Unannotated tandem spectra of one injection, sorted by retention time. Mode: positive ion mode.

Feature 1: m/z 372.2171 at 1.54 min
119.082 17
128.063 3
129.065 5
133.065 31
142.073 3
143.084 10
144.096 9
157.096 3
159.114 100
243.058 4
283.265 20
309.178 9
327.079 7
355.109 62
355.184 4
355.193 11
372.213 16

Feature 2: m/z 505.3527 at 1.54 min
67.055 5
177.112 12
309.266 21
309.279 55
364.293 100
487.838 28
505.354 41

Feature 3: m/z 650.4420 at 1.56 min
88.111 4
89.060 1
133.084 2
177.107 2
309.280 25
353.222 1
447.354 3
587.427 8
633.379 2
633.404 21
641.924 39
650.439 100

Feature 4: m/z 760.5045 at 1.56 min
89.061 1
133.086 7
309.285 18
327.212 1
463.256 3
564.362 5
743.445 1
743.472 3
751.990 28
752.016 5
760.500 100

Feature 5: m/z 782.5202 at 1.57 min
89.058 2
133.080 2
309.282 11
327.200 1
459.270 5
463.229 1
765.488 4
774.000 18
782.518 100

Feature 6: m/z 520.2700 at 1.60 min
119.085 17
249.110 6
369.151 5
383.156 8
447.142 7
503.196 11
503.243 100
520.264 6

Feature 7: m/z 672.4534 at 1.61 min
89.057 7
133.081 10
309.272 10
309.280 14
463.253 4
543.174 21
567.171 17
599.243 41
655.312 100
663.908 23
663.937 30
663.949 9
672.455 94

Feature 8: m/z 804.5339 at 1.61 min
89.063 2
133.085 2
177.105 1
309.285 17
718.472 5
786.498 12
787.492 3
787.528 5
796.010 33
804.533 100

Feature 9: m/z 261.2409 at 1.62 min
98.976 100
99.977 29
99.983 7
99.988 17
140.001 55
141.009 8
141.041 4
158.997 21
159.032 21
159.999 8
160.037 82
200.060 14
201.034 59
201.056 14
201.067 14

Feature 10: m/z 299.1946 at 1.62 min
96.949 20
127.052 6
130.939 100
180.982 22
187.001 92
243.067 35
281.176 12
299.198 87

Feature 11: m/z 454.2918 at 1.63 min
57.072 3
313.274 51
454.285 100

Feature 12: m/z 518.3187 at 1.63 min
74.095 3
104.108 12
459.262 19
518.316 100

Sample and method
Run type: pooled QC
Method: positive ion mode
Title: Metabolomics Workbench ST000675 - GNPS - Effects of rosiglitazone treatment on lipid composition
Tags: Metabolomics Workbench, ST000675, MS analysis
